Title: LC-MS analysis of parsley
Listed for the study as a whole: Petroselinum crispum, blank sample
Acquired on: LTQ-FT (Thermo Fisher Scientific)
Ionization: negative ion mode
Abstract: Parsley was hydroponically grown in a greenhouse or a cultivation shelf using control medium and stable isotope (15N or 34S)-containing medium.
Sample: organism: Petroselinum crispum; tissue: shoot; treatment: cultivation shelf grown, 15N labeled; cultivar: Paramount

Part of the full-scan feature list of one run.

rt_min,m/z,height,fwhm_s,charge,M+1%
101.70,871.521,8.7e4,12,1,49
101.74,1115.603,3.9e4,22,1,57
101.90,797.462,6.3e4,17,1,42
101.94,759.470,2.2e4,12,1,48
101.98,795.446,2.2e4,21,1,52
101.98,761.579,2.1e4,12,1,40
102.02,315.254,3.1e4,36,1,18
102.02,801.516,2.1e4,14,1,41
102.06,723.527,2.1e4,34,1,37
102.10,805.475,9.4e4,19,1,42
102.42,849.507,3.4e4,26,-,-
102.46,1017.503,2.4e4,12,1,57
102.54,805.475,9.6e4,12,1,41
102.54,804.506,3.1e4,147,-,-
102.58,997.576,4.1e4,19,1,63
102.58,407.266,2.9e4,192,1,20
102.62,299.259,4.1e4,39,-,-
102.62,719.391,3.3e4,15,1,37
102.62,687.578,2.3e4,200,1,44
102.70,454.274,2.2e4,20,1,11
102.74,659.369,6.6e4,17,1,36
102.78,565.239,2.7e4,12,1,34
102.78,497.348,2.2e4,15,1,32
102.82,299.259,4.1e4,20,1,21
102.82,707.532,3.2e4,44,1,35
102.87,901.512,4.8e4,20,1,58
102.87,535.364,2.9e4,13,1,34
103.16,505.338,4.5e4,12,1,28
103.16,445.239,2.9e4,154,-,-
103.16,454.274,2.5e4,17,-,-
103.20,495.310,3.2e4,12,1,37
103.24,727.479,1.1e5,20,1,38
103.24,809.507,2.4e4,15,1,44
103.28,495.346,2.3e4,91,1,21
103.32,443.242,8.1e4,143,1,16
103.41,675.401,3.3e4,15,1,42
103.41,454.274,2.4e4,18,-,-
103.45,807.490,1.1e5,18,1,41
103.45,797.462,3.8e4,16,1,47
103.53,661.411,4.6e4,34,1,43
103.53,470.261,3.1e4,53,1,16
103.53,651.382,2.9e4,37,1,36
103.63,1246.842,4.6e4,11,-,-
103.68,454.274,2.3e4,14,1,8
103.91,1245.837,4.9e4,14,2,141
103.91,940.612,2.5e4,17,2,137
103.91,645.416,2.3e4,38,1,45
103.96,835.523,2.8e4,22,1,51
104.00,611.245,2.2e4,14,1,37
104.05,699.401,3.9e4,16,1,40
104.18,1037.510,8.9e4,34,1,56
104.18,1021.536,7.1e4,34,-,-
104.35,970.538,1.1e5,26,1,51
104.35,907.545,6.0e4,23,1,49
104.44,1022.539,3.3e4,34,-,-
104.48,1027.481,2.8e4,18,1,56
104.69,327.291,7.1e4,15,1,21
104.90,677.550,2.2e4,33,1,40
104.95,265.148,1.0e5,13,-,-
104.95,753.435,9.1e4,13,-,-
104.99,499.364,3.2e4,17,-,-
105.18,336.859,2.9e4,11,1,5
